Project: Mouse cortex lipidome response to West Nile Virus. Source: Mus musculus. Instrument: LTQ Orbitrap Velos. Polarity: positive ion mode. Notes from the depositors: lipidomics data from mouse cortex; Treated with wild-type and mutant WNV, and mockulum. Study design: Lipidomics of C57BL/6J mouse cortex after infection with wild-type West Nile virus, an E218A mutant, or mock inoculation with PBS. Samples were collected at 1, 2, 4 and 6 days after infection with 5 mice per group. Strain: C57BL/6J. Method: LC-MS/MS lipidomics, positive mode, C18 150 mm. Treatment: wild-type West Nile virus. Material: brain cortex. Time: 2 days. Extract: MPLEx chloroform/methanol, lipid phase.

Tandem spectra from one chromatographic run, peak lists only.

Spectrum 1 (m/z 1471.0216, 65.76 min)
- 313.3693;11
- 574.7896;20
- 576.6191;19
- 597.4545;28
- 600.6999;31
- 601.4936;32
- 602.8879;20
- 638.7834;14
- 775.4611;22
- 821.5157;21
- 843.4875;8
- 845.6165;40
- 846.4733;52
- 849.3804;100
- 851.5771;12
- 853.7120;18
- 855.6842;8
- 856.4655;14
- 864.2008;27
- 869.5369;10
- 871.3966;54
- 873.6147;35
- 874.6311;39
- 875.3010;22
- 878.4414;10
- 879.5564;25
- 893.4990;34
- 896.7944;13
- 897.5645;28
- 906.8846;16
- 915.8646;12
- 922.8167;26
- 1068.9412;29
- 1177.1038;10
- 1401.8347;19
- 1424.4365;16

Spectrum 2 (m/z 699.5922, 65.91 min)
- 269.2930;2
- 357.2766;55
- 358.1187;3
- 375.3303;20
- 383.4088;2
- 411.4088;2
- 429.3621;100
- 430.3511;3
- 447.3132;3
- 681.6753;58
- 682.7510;2

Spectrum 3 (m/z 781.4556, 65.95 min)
- 340.0417;14
- 389.3608;32
- 390.3150;3
- 392.3114;4
- 407.4453;100
- 762.8926;3
- 763.9232;10
- 764.5708;21

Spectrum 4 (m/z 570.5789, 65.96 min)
- 185.1970;32
- 199.1062;21
- 213.2621;10
- 423.4447;100
- 462.5389;5
- 507.5938;7
- 525.5424;16
- 551.8654;4
- 552.7786;20
- 553.6255;34

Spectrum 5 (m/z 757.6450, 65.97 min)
- 167.0977;10
- 184.0558;100
- 185.1785;10
- 236.9291;9
- 253.1902;8
- 293.2398;11
- 294.2830;9
- 295.3207;16
- 365.4495;3
- 367.3484;15
- 392.3703;10
- 429.2907;12
- 446.3462;4
- 448.4669;5
- 478.7572;6
- 501.8870;7
- 505.4487;9
- 519.1326;3
- 520.9492;5
- 574.7839;15
- 625.4303;8
- 627.7085;19
- 647.6000;4
- 656.6036;8
- 696.7562;16
- 698.7079;16
- 699.5284;64
- 715.7977;8
- 722.8893;16
- 738.8376;9
- 740.1158;38
- 740.8202;57
- 741.8020;15
- 757.6467;71

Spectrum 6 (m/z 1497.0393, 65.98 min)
- 575.5697;15
- 597.6066;27
- 598.5729;15
- 599.5883;9
- 600.5573;7
- 601.4733;11
- 625.6784;22
- 626.4628;17
- 849.5613;12
- 853.5488;24
- 854.3655;14
- 855.5924;8
- 856.4714;9
- 871.4240;100
- 872.4481;85
- 873.4553;50
- 874.5343;28
- 875.4766;17
- 876.5369;9
- 879.6396;8
- 881.5980;25
- 882.6329;9
- 893.4690;10
- 894.5771;14
- 895.5597;13
- 896.5300;20
- 897.4861;44
- 898.5469;33
- 899.5131;97
- 900.4653;49
- 901.3236;19
- 903.4727;8
- 904.5952;9
- 920.5566;7
- 921.5383;46
- 922.5193;10

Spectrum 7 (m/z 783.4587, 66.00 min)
- 184.0499;8
- 207.2191;2
- 209.2538;2
- 279.3105;5
- 307.3242;2
- 333.4078;3
- 339.9518;6
- 341.1064;8
- 342.0461;9
- 391.4743;28
- 406.2497;2
- 407.3987;74
- 408.3967;38
- 409.3800;100
- 410.4642;3
- 599.5245;3
- 624.5486;2
- 764.3014;5
- 765.6975;20
- 766.5110;70

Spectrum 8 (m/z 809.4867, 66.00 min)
- 184.1498;50
- 480.5319;54
- 553.3801;22
- 617.8157;38
- 629.8000;54
- 631.7614;100
- 647.7570;73
- 750.5011;100
- 766.7161;30
- 773.9285;34
- 777.4642;28
- 791.0455;86

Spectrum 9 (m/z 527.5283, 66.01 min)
- 111.0962;53
- 175.0905;100
- 205.1240;65
- 239.1991;70
- 243.9389;42
- 337.0992;44
- 342.0836;25
- 510.4415;96

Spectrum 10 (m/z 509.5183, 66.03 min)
- 309.3304;2
- 435.5234;14
- 453.4484;3
- 454.5334;19
- 455.4542;100
- 456.2773;2
- 491.5470;11
- 492.5044;2

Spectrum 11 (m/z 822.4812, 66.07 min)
- 264.1741;11
- 330.8848;9
- 402.2467;19
- 436.2357;44
- 479.5769;36
- 548.5299;30
- 566.4380;26
- 567.4094;12
- 609.3256;23
- 626.3164;39
- 642.8451;42
- 644.7866;13
- 660.5173;10
- 686.2057;8
- 793.8119;63
- 800.6302;26
- 803.9149;100
- 804.5754;42

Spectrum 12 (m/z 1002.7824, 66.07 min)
- 400.1923;17
- 450.2000;22
- 496.5975;23
- 568.7576;42
- 686.6538;39
- 715.7614;29
- 746.7440;29
- 776.7094;36
- 791.6226;37
- 940.0751;39
- 941.7255;23
- 958.4668;25
- 969.6659;10
- 983.8802;26
- 984.7949;100
- 985.9149;97

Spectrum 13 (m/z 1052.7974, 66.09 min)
- 342.2231;10
- 412.1894;14
- 415.3505;14
- 423.4421;9
- 441.3972;29
- 526.0402;10
- 544.4393;33
- 727.6765;11
- 766.7375;31
- 911.4587;13
- 965.3718;24
- 991.0171;9
- 993.9490;100
- 1004.5431;16
- 1009.2058;17
- 1034.9540;89

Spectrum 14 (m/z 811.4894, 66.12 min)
- 184.0102;67
- 185.0278;7
- 414.4904;3
- 471.0653;2
- 527.2223;3
- 618.5200;3
- 619.7555;5
- 626.6051;3
- 628.7732;6
- 630.7009;16
- 631.6379;100
- 633.5788;8
- 648.6752;14
- 649.6726;37
- 670.8741;3
- 679.6345;2
- 688.6854;3
- 713.5977;32
- 748.5923;2
- 752.4929;40
- 753.9443;3
- 767.6831;11
- 768.6362;43
- 794.0336;13
- 794.8546;2

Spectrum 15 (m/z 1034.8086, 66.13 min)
- 310.2555;5
- 341.3821;9
- 408.3145;3
- 627.5453;100
- 628.6572;14
- 754.8500;3
- 889.8202;3
- 998.3831;6
- 1015.8978;5
- 1018.3098;5

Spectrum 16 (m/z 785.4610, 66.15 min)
- 183.1496;4
- 184.0418;23
- 186.1811;6
- 265.1663;8
- 280.9027;13
- 321.3863;20
- 390.4782;26
- 395.4261;14
- 407.4224;10
- 408.5031;74
- 409.4800;100
- 473.3616;22
- 503.5389;6
- 600.7279;31
- 602.6271;13
- 606.0649;30
- 614.8367;9
- 624.0480;13
- 710.7122;6
- 725.3413;7
- 726.6537;71
- 750.7010;19
- 768.0961;71

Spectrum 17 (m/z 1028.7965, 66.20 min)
- 605.7128;31
- 723.6375;37
- 758.6615;32
- 830.0024;51
- 846.1658;25
- 877.6517;40
- 878.6099;47
- 889.7507;27
- 896.4977;26
- 930.8876;34
- 938.0680;29
- 967.2618;15
- 972.6995;85
- 999.1118;100
- 1009.8984;17
- 1010.9244;29
- 1012.4865;18

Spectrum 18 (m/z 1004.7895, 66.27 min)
- 302.1346;9
- 356.2375;10
- 367.3044;12
- 399.2656;18
- 575.6954;22
- 617.6886;16
- 718.2998;14
- 777.4800;13
- 943.8799;21
- 948.7625;17
- 959.2870;9
- 963.2021;23
- 967.2037;8
- 986.3466;100
- 988.0227;20
- 997.6327;7

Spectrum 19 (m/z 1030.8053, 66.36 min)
- 275.1808;14
- 337.3410;95
- 374.4518;79
- 398.4147;39
- 428.2519;43
- 465.5038;49
- 507.6718;48
- 566.4509;100
- 583.2751;24
- 611.2615;98
- 623.7222;62
- 627.5906;54
- 633.5667;23
- 649.2955;20
- 741.5978;17
- 746.5725;34
- 779.8347;48
- 951.9783;74
- 970.4657;81
- 972.9406;18
- 987.8738;24
- 1000.9437;64
- 1013.8872;25

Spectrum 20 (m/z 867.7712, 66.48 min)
- 381.4612;3
- 384.2483;3
- 440.3675;6
- 452.5362;2
- 485.5132;2
- 499.4324;3
- 513.5728;5
- 519.4074;2
- 544.3426;2
- 571.9047;7
- 581.6530;2
- 615.6200;2
- 649.3993;4
- 671.5945;3
- 682.8097;3
- 685.7542;8
- 686.8112;14
- 687.7463;100
- 688.6277;2
- 689.8259;17
- 704.7900;6
- 705.8507;21
- 711.9434;3
- 727.8612;2
- 770.0254;4
- 770.6287;3
- 782.1376;4
- 804.8127;6
- 807.8151;3
- 808.8634;13
- 809.5880;7
- 810.7845;6
- 829.4750;4
- 839.3690;4
- 840.9249;4
- 850.0182;18

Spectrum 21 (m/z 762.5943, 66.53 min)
- 183.9995;100
- 185.1182;6
- 186.0863;4
- 510.2068;2
- 524.4596;2
- 621.7860;3
- 664.4679;3
- 719.7589;4
- 744.0343;7
- 744.8549;7
- 753.7520;3

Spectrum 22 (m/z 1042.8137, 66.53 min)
- 307.2984;2
- 310.3097;19
- 385.2729;15
- 392.2916;2
- 542.5649;3
- 560.5755;88
- 578.5854;5
- 640.5414;6
- 658.5518;100

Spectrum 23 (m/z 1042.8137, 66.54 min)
- 385.1420;4
- 425.0276;5
- 542.7683;7
- 560.7944;9
- 565.4459;6
- 578.8651;15
- 604.6330;9
- 622.5458;5
- 635.6481;25
- 637.7833;11
- 658.6293;100
- 659.4899;4
- 761.2332;9
- 774.6215;8
- 789.4078;2
- 832.0040;4
- 882.7415;11
- 963.9020;8
- 996.1309;3
- 997.0087;7
- 998.8246;8
- 1024.8322;51
- 1025.5406;8

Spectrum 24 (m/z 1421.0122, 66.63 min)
- 911.0579;36
- 1039.0090;25
- 1150.7667;26
- 1248.7811;97
- 1353.0192;89
- 1374.2572;45
- 1377.8107;100
- 1383.7587;61

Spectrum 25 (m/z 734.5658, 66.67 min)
- 183.9929;100
- 185.0301;9
- 496.4451;5
- 699.8401;2
- 717.8542;3

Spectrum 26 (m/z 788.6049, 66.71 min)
- 183.9603;100
- 369.4345;2
- 392.2522;28
- 397.4632;8
- 420.3007;10
- 603.5482;2
- 647.5288;2
- 770.7446;15

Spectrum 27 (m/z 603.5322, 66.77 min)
- 135.0458;3
- 137.1685;1
- 149.0175;2
- 151.1288;1
- 153.0198;1
- 163.0879;2
- 191.2126;1
- 247.2927;8
- 263.2574;1
- 264.2434;3
- 265.2028;41
- 266.1666;3
- 303.2766;1
- 321.3036;11
- 323.2562;1
- 511.5686;1
- 529.5851;9
- 530.4382;1
- 547.5953;2
- 585.7130;1
- 603.5412;100

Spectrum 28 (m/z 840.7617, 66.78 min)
- 343.2005;30
- 448.2777;8
- 451.5413;6
- 452.2166;9
- 476.3848;6
- 500.4521;9
- 502.4691;9
- 507.6190;40
- 515.6052;5
- 523.4736;17
- 557.4268;11
- 576.6046;11
- 629.7892;9
- 655.6150;100
- 661.0984;6
- 672.7693;8
- 679.5107;10
- 705.6041;15
- 708.5326;19
- 709.7092;9
- 730.6521;11
- 742.6300;30
- 752.3511;6
- 753.4338;10
- 761.6040;7
- 766.7961;8
- 777.6010;26
- 779.0302;11
- 781.0435;7
- 795.0079;8
- 796.1124;11
- 804.2882;9
- 808.1680;6
- 812.9739;12
- 822.8373;31
- 823.8555;22

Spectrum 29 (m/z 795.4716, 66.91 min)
- 197.1109;18
- 264.3246;54
- 265.1975;20
- 283.3562;6
- 343.2734;2
- 368.6994;2
- 369.4552;2
- 445.2458;5
- 482.5257;2
- 517.6238;7
- 529.4543;5
- 556.5002;4
- 599.4014;2
- 611.9376;4
- 613.4177;4
- 614.7065;20
- 615.8345;100
- 617.8125;13
- 629.1180;3
- 632.8506;6
- 633.7388;22
- 697.6960;5
- 723.8972;4
- 759.9143;4
- 767.3922;11
- 777.9392;20
- 779.7587;6

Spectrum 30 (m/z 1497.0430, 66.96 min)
- 339.2344;22
- 366.1396;16
- 577.7238;15
- 597.4691;19
- 603.7152;18
- 623.6194;24
- 624.5593;29
- 625.4816;36
- 849.6278;16
- 850.4269;29
- 855.5076;40
- 871.4719;100
- 872.5294;90
- 873.4346;35
- 874.4656;56
- 875.5494;55
- 876.5226;24
- 879.4095;20
- 894.4961;27
- 895.4424;31
- 897.5985;38
- 898.5299;58
- 899.5345;54
- 900.5535;78
- 902.8992;21
- 903.6272;27
- 904.6250;23
- 919.7192;17
- 922.6824;50
- 924.5027;20
- 948.6215;20
- 1227.8252;19
- 1452.0931;67
- 1461.5159;48
- 1478.5015;20
- 1479.4204;47
